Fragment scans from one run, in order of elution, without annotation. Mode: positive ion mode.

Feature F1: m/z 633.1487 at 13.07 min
144.0754	106
155.1037	88
207.0243	91
223.0640	131
224.0596	164
270.9761	94
288.0017	175
299.0630	243
300.0632	133
301.0639	103
355.0692	207
356.0714	110
357.0717	229
358.0735	102
359.0602	119
393.2999	131
458.3419	88
633.1490	999

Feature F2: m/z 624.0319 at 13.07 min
393.9681	46
413.9766	25
415.9718	21
455.9854	25
475.9915	29
477.9875	46
540.0050	160
541.0089	23
558.0140	53
622.0282	999
624.0326	27

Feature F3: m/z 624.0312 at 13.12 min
393.9702	30
413.9761	27
415.9706	23
455.9874	22
475.9910	29
477.9887	41
540.0054	140
541.0082	22
558.0145	40
622.0283	999
624.0305	21

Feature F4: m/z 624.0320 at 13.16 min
289.9432	21
351.9577	20
393.9705	38
413.9748	26
415.9728	33
455.9862	21
475.9921	36
477.9903	41
540.0053	132
541.0057	21
558.0150	54
622.0292	999
624.0371	20

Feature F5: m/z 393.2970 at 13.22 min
116.9871	106
118.0857	89
124.0390	77
125.0017	100
126.9718	96
137.8479	75
149.0218	118
170.9915	119
171.0295	76
177.0025	76
181.0156	76
184.0717	83
206.1198	80
257.1463	79
281.1674	89
349.2215	89
391.2089	90
393.2973	999

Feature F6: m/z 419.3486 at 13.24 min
108.0426	99
122.0326	79
137.0928	97
141.0212	87
149.0229	999
150.0263	87
172.1152	85
173.0161	78
184.0730	130
185.8926	97
211.0565	87
237.1969	88
240.9619	79
244.0853	91
269.1043	85
328.2308	100
382.1520	87
417.3696	130

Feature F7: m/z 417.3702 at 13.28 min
124.0877	88
132.1024	83
149.0226	999
149.0761	86
174.0686	89
182.8843	108
184.0636	100
184.8924	141
185.0141	106
197.0599	81
205.1581	78
218.0409	88
220.0620	89
241.0481	85
292.0367	85
356.1478	97
415.2919	185
417.3727	240

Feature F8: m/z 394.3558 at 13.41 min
134.0990	141
135.1016	13
322.2581	21
323.2661	29
324.2713	5
394.3556	999

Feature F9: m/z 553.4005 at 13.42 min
106.0624	98
129.9870	82
190.9101	99
198.8655	91
263.2000	155
264.2028	91
269.0486	93
284.8163	84
312.1801	93
313.1837	999
314.1914	218
395.3324	89
423.2205	96
534.3934	99
550.6381	278
551.4247	89
551.6485	142
553.4026	377

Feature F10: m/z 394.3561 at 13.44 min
134.0992	162
135.1015	15
251.1718	8
322.2592	46
323.2666	37
324.2699	9
394.3561	999

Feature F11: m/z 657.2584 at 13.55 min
109.1034	107
149.1348	114
163.1370	108
166.1060	99
233.1252	99
255.0571	116
264.2687	108
277.1172	107
289.1608	121
332.9590	108
344.2314	105
351.2444	155
371.1665	99
398.7468	103
450.8169	107
528.0287	114
574.8020	130
657.2590	999

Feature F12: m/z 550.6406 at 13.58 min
146.9374	114
149.0995	93
161.0987	95
214.9349	110
271.7529	102
281.2220	97
303.2096	95
318.9854	110
341.2072	100
351.2861	107
361.8293	126
367.1688	97
383.0991	109
458.2564	97
495.2577	117
516.8010	97
548.3937	124
550.6411	999

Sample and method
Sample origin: Homo sapiens
MS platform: maXis
Preparation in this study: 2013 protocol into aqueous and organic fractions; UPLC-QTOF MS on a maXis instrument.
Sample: method: aqueous extract, maXis; material: gastrointestinal mucosal biopsy or stool
Data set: Human dataset
